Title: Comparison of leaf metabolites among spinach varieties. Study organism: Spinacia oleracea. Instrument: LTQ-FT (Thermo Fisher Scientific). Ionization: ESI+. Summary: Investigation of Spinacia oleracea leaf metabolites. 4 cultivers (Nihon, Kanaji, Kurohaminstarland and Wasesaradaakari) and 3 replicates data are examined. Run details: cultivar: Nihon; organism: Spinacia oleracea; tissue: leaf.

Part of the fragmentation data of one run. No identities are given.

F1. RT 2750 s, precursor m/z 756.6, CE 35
433.2/0.14
476.2/0.41
494.2/1.00
501.6/0.15
502.4/0.79
520.5/0.24
545.4/0.13
546.7/0.20
591.5/0.20
601.5/0.12
609.4/0.14
614.4/0.11
620.7/0.11
675.3/0.14
711.1/0.12
712.4/0.17
733.0/0.14
738.5/0.23

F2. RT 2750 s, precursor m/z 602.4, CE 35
204.1/0.05
209.2/0.04
210.2/0.04
221.4/0.15
222.3/0.08
265.3/0.04
286.3/0.05
287.3/0.05
301.3/0.04
376.3/0.05
393.3/0.07
394.3/0.11
404.3/0.05
492.4/0.11
509.9/0.27
510.5/0.17
566.3/0.19
584.4/1.00

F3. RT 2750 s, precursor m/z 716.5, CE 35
575.4/1.00

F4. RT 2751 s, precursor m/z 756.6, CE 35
455.1/0.12
471.4/0.10
476.3/1.00
494.1/0.22
494.8/0.11
502.6/0.58
504.1/0.10
573.4/0.19
601.4/0.44
615.5/0.13
642.2/0.07
658.9/0.10
712.1/0.08
724.0/0.08
737.6/0.14
738.5/0.09
739.6/0.13
741.6/0.11

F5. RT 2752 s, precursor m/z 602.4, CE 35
197.1/0.04
203.0/0.05
218.2/0.06
221.3/0.17
222.2/0.08
247.3/0.04
286.3/0.06
287.0/0.04
302.3/0.04
344.3/0.04
393.4/0.08
394.3/0.13
422.3/0.04
491.6/0.08
492.4/0.20
510.3/0.30
566.4/0.16
584.2/1.00

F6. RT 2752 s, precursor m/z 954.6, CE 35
343.0/0.27
563.1/0.76
676.2/0.48
740.2/0.20
792.6/0.09
843.0/0.37
922.4/1.00

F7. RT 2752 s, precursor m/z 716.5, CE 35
575.5/1.00

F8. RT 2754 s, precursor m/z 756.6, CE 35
285.1/0.11
333.4/0.28
341.4/0.15
440.4/0.14
476.4/1.00
494.5/0.43
501.1/0.21
502.4/0.76
520.0/0.59
555.2/0.11
573.3/0.21
574.4/0.14
601.4/0.41
615.3/0.23
680.5/0.30
695.0/0.15
720.6/0.24
734.3/0.27

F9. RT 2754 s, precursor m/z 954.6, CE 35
561.4/0.27
628.3/0.08
641.4/0.23
644.7/0.32
659.3/0.89
672.0/0.21
786.2/0.23
824.7/0.27
879.5/1.00
884.4/0.32
894.1/0.13
910.7/0.25
936.6/0.16

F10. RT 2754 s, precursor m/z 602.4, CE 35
185.2/0.09
221.1/0.20
222.2/0.09
247.4/0.08
288.3/0.07
299.3/0.07
342.9/0.06
358.2/0.06
391.0/0.08
393.7/0.08
394.3/0.11
492.4/0.30
510.5/0.40
528.6/0.06
546.4/0.06
548.3/0.06
566.4/0.29
584.3/1.00

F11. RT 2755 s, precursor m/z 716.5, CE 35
575.4/1.00

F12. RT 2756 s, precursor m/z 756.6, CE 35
316.2/0.28
426.6/0.25
450.4/0.18
475.7/0.18
476.4/1.00
486.5/0.33
494.4/0.17
502.3/0.77
520.3/0.35
548.9/0.61
597.3/0.24
601.4/0.24
616.7/0.19
619.5/0.25
681.5/0.15
700.6/0.21
712.3/0.45
721.7/0.18

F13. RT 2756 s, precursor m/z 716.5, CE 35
575.4/1.00

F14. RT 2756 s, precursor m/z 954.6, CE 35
379.4/0.11
505.7/0.17
570.9/0.30
681.6/0.17
702.0/0.11
739.7/0.15
792.1/0.41
824.2/0.26
869.1/0.84
870.7/0.18
871.7/1.00
945.3/0.59

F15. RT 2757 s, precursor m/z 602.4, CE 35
176.2/0.04
203.3/0.04
221.1/0.10
222.2/0.13
247.5/0.05
287.3/0.05
300.3/0.04
301.2/0.05
376.4/0.05
394.2/0.10
432.2/0.05
491.4/0.07
492.4/0.20
509.7/0.11
510.5/0.21
528.3/0.05
566.4/0.11
584.4/1.00

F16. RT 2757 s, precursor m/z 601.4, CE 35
195.3/0.04
209.3/0.06
221.2/0.22
237.2/0.06
249.2/0.05
286.2/0.04
287.3/0.04
301.4/0.08
367.0/0.04
393.3/0.19
403.4/0.05
421.2/0.07
425.3/0.04
491.3/0.20
509.4/0.43
527.3/0.04
565.4/0.18
583.3/1.00

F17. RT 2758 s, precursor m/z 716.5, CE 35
575.5/1.00

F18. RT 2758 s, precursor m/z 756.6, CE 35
337.6/0.19
476.4/1.00
494.5/0.30
502.3/0.48
504.6/0.17
520.3/0.38
545.8/0.75
562.2/0.20
569.9/0.21
575.7/0.28
583.8/0.37
601.2/0.54
613.6/0.20
615.2/0.56
624.3/0.56
652.8/0.34
710.7/0.22
740.7/0.48

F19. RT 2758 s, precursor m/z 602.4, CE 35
207.1/0.04
210.2/0.08
221.2/0.23
222.2/0.05
238.8/0.06
265.5/0.06
287.9/0.04
301.2/0.06
302.2/0.04
326.3/0.04
394.3/0.11
491.7/0.06
492.4/0.16
509.2/0.10
510.4/0.23
528.3/0.05
566.4/0.15
584.3/1.00

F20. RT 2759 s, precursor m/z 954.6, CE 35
302.4/0.77
660.1/1.00
672.5/0.29
792.5/0.11
839.8/0.89
896.8/0.18
908.7/0.37
939.7/0.53

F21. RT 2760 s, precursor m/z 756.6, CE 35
285.2/0.12
357.6/0.17
381.1/0.07
455.3/0.29
476.4/1.00
494.2/0.42
502.4/0.35
520.3/0.41
545.2/0.14
587.7/0.08
601.1/0.11
606.5/0.14
609.1/0.11
631.5/0.14
656.3/0.22
685.3/0.17
710.4/0.10
740.6/0.16

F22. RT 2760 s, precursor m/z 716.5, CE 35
575.4/1.00

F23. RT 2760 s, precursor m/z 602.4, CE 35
221.2/0.14
236.3/0.04
248.4/0.04
286.3/0.04
287.3/0.03
374.2/0.04
375.4/0.04
390.5/0.04
391.2/0.05
393.2/0.06
394.2/0.12
422.3/0.05
491.7/0.06
492.3/0.15
509.3/0.10
510.3/0.23
566.4/0.13
584.3/1.00

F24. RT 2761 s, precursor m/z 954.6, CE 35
614.8/0.61
687.6/0.96
792.6/0.41
805.6/0.33
853.5/0.20
870.4/1.00
936.4/0.44

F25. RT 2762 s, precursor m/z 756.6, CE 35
320.0/0.25
349.3/0.42
464.7/0.49
476.2/1.00
494.4/0.50
499.3/0.24
502.3/0.74
538.0/0.68
545.5/0.20
551.5/0.36
579.2/0.26
584.0/0.44
601.5/0.35
615.7/0.20
692.6/0.32
694.2/0.43
737.2/0.30
737.8/0.42

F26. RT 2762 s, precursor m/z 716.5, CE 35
575.4/1.00

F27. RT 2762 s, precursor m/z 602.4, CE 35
181.2/0.03
209.2/0.04
221.2/0.17
222.3/0.10
240.1/0.05
247.4/0.03
249.3/0.04
265.4/0.04
301.2/0.06
391.0/0.05
393.3/0.03
394.4/0.09
492.1/0.16
509.2/0.04
510.3/0.25
528.4/0.06
566.3/0.08
584.3/1.00

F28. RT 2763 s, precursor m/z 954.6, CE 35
310.4/0.45
366.2/0.35
442.8/0.91
504.3/0.14
659.8/0.37
808.1/0.56
837.5/0.53
879.4/0.77
898.4/0.69
918.5/0.53
937.6/1.00

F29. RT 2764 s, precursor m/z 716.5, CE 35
575.5/1.00

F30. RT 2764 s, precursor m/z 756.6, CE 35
343.4/0.08
397.6/0.08
432.3/0.14
456.3/0.10
476.2/0.51
494.1/0.42
502.4/1.00
504.2/0.15
506.5/0.11
520.4/0.39
555.2/0.11
584.4/0.29
601.7/0.39
613.3/0.09
614.4/0.20
699.0/0.09
711.6/0.10
739.8/0.24

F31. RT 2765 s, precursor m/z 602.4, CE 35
221.3/0.12
222.2/0.06
265.2/0.06
287.3/0.05
301.2/0.05
302.4/0.06
376.3/0.04
392.3/0.04
393.6/0.10
394.4/0.10
404.2/0.04
492.4/0.15
509.3/0.04
510.3/0.21
528.3/0.05
565.7/0.04
566.4/0.11
584.3/1.00

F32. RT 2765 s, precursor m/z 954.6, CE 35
419.3/0.33
674.6/0.37
749.4/0.41
865.3/0.41
934.2/0.58
936.3/1.00

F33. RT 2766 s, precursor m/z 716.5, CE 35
575.4/1.00

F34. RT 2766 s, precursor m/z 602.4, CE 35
203.2/0.06
221.2/0.12
222.2/0.08
287.3/0.05
302.2/0.06
360.3/0.04
376.4/0.03
391.4/0.04
393.4/0.05
394.3/0.06
426.4/0.05
491.3/0.05
492.4/0.13
509.3/0.05
510.3/0.26
528.2/0.04
566.3/0.10
584.3/1.00

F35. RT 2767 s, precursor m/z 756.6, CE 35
245.2/0.41
287.4/0.42
320.4/0.23
335.3/0.31
456.4/0.34
460.8/0.33
476.7/0.44
489.4/0.37
494.4/0.84
520.5/0.22
549.5/0.34
573.6/0.38
601.5/1.00
666.8/0.49
697.4/0.58
710.3/0.68
713.6/0.20
735.0/0.22

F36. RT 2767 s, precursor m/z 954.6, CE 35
365.1/0.22
476.6/1.00
508.2/0.05
631.1/0.29
749.2/0.08
894.3/0.10

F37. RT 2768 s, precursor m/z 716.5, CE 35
575.4/1.00

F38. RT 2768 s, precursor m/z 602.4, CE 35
207.2/0.05
221.1/0.17
222.2/0.08
287.2/0.04
301.3/0.04
302.2/0.07
376.2/0.05
391.4/0.04
392.6/0.04
393.3/0.06
394.2/0.11
491.2/0.05
492.3/0.18
509.2/0.07
510.4/0.30
566.4/0.13
583.7/0.08
584.3/1.00

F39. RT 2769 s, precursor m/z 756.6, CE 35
276.1/0.23
285.1/0.41
334.9/0.30
455.2/0.29
476.2/1.00
502.5/0.15
520.5/0.46
555.6/0.40
558.3/0.28
573.4/0.16
608.2/0.23
609.3/0.42
615.4/0.22
710.2/0.26
712.1/0.14
720.4/0.18
740.4/0.19
741.3/0.20

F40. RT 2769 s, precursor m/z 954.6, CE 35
553.9/0.33
669.6/0.22
770.2/0.33
807.4/0.37
936.9/1.00

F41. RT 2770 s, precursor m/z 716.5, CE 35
575.4/1.00

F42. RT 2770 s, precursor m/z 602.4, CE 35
208.2/0.05
221.1/0.19
222.3/0.07
286.2/0.04
300.2/0.05
301.2/0.06
393.2/0.05
394.3/0.12
422.4/0.08
426.2/0.06
491.5/0.08
492.3/0.16
509.5/0.07
510.4/0.31
548.4/0.05
566.4/0.16
583.7/0.08
584.3/1.00

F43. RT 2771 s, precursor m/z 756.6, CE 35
476.4/0.52
502.2/1.00
520.2/0.20
547.2/0.37
553.6/0.49
573.3/0.20
594.0/0.30
599.8/0.42
601.4/0.42
615.5/0.29
626.9/0.13
681.5/0.62
691.4/0.13
711.2/0.46
712.2/0.13
720.1/0.36
724.1/0.27
739.2/0.25

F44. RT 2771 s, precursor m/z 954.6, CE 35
442.4/1.00
445.2/0.14
613.1/0.62
721.4/0.48
786.8/0.42
792.3/0.35
824.6/0.78
908.3/0.42
939.0/0.38

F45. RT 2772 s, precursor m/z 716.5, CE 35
575.4/1.00
576.0/0.01

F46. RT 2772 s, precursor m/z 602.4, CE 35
207.3/0.05
209.4/0.03
221.1/0.09
222.2/0.07
301.2/0.04
302.2/0.05
376.3/0.04
377.9/0.04
391.3/0.04
393.4/0.05
394.3/0.11
491.2/0.04
492.3/0.13
509.6/0.10
510.5/0.21
528.3/0.04
566.3/0.08
584.3/1.00

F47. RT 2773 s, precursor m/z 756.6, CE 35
299.2/0.12
332.5/0.14
417.3/0.24
476.3/1.00
494.1/0.15
502.2/0.46
520.4/0.44
545.5/0.14
575.8/0.40
601.2/0.54
612.3/0.11
629.0/0.18
659.7/0.11
710.3/0.13
712.6/0.55
738.6/0.25
739.5/0.36
740.9/0.37

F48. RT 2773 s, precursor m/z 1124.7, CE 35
864.6/0.02
949.7/0.01
994.8/0.01
995.7/0.06
1038.6/0.04
1062.6/0.01
1066.5/1.00
1067.6/0.01
1096.6/0.03
1106.5/0.22

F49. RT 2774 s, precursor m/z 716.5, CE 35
575.4/1.00

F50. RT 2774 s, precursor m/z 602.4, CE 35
203.1/0.03
221.2/0.16
222.2/0.07
263.3/0.04
286.4/0.04
287.4/0.03
301.2/0.03
302.3/0.03
376.5/0.03
393.3/0.06
394.5/0.11
491.3/0.05
492.4/0.17
509.3/0.08
510.3/0.36
548.2/0.04
566.4/0.11
584.3/1.00

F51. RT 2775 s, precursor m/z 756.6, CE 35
474.4/0.16
476.3/1.00
494.1/0.23
502.5/0.97
504.2/0.18
520.2/0.62
545.0/0.17
568.2/0.30
597.9/0.30
601.4/0.39
605.9/0.20
650.8/0.15
681.2/0.24
697.4/0.24
709.6/0.29
710.6/0.17
712.3/0.51
740.4/0.28

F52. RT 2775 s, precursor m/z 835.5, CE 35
415.1/0.22
454.9/0.17
469.3/0.20
643.7/0.14
682.5/0.18
696.4/0.66
697.2/0.18
718.4/0.16
744.0/0.24
752.9/0.97
781.9/0.26
794.5/0.73
795.5/0.26
802.9/1.00
803.9/0.16
809.4/0.14
817.4/0.19
818.4/0.25

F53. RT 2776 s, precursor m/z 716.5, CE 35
575.4/1.00

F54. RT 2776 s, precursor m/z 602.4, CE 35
203.3/0.04
207.2/0.04
209.3/0.04
221.3/0.17
222.3/0.10
264.4/0.04
287.4/0.05
288.2/0.04
301.2/0.06
302.3/0.06
394.3/0.11
422.2/0.05
491.4/0.06
492.4/0.13
509.4/0.11
510.3/0.27
566.4/0.12
584.4/1.00

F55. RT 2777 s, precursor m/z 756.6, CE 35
261.3/0.26
414.2/0.29
448.6/0.18
476.3/1.00
494.0/0.84
502.5/0.97
520.1/0.41
565.2/0.19
573.5/0.28
601.4/0.34
606.3/0.66
651.3/0.21
658.3/0.17
689.0/0.29
698.2/0.17
724.7/0.29
737.3/0.17
738.6/0.52

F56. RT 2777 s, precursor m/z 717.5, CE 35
576.3/1.00

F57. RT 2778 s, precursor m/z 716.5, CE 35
575.4/1.00

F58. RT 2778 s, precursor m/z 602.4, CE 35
203.2/0.04
207.2/0.04
221.2/0.20
222.2/0.07
287.2/0.08
300.3/0.04
301.2/0.07
302.2/0.05
391.2/0.04
393.2/0.04
394.3/0.08
422.3/0.05
491.3/0.04
492.3/0.23
510.4/0.23
566.4/0.09
583.7/0.12
584.5/1.00

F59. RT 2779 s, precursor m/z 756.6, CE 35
317.6/0.08
399.3/0.05
461.6/0.20
476.6/0.07
491.0/0.07
494.2/1.00
501.4/0.34
502.5/0.62
520.4/0.09
537.4/0.31
573.5/0.05
601.6/0.26
609.4/0.13
615.3/0.10
698.7/0.08
712.2/0.06
738.1/0.08
739.9/0.52

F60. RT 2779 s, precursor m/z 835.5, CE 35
278.3/0.16
374.5/0.16
548.0/0.30
585.2/0.23
682.2/0.25
696.3/0.74
696.9/0.20
738.9/0.24
752.7/0.75
753.6/0.46
760.6/0.20
779.0/0.16
781.0/0.16
794.4/1.00
802.9/0.84
803.8/0.35
817.1/0.30
817.9/0.15
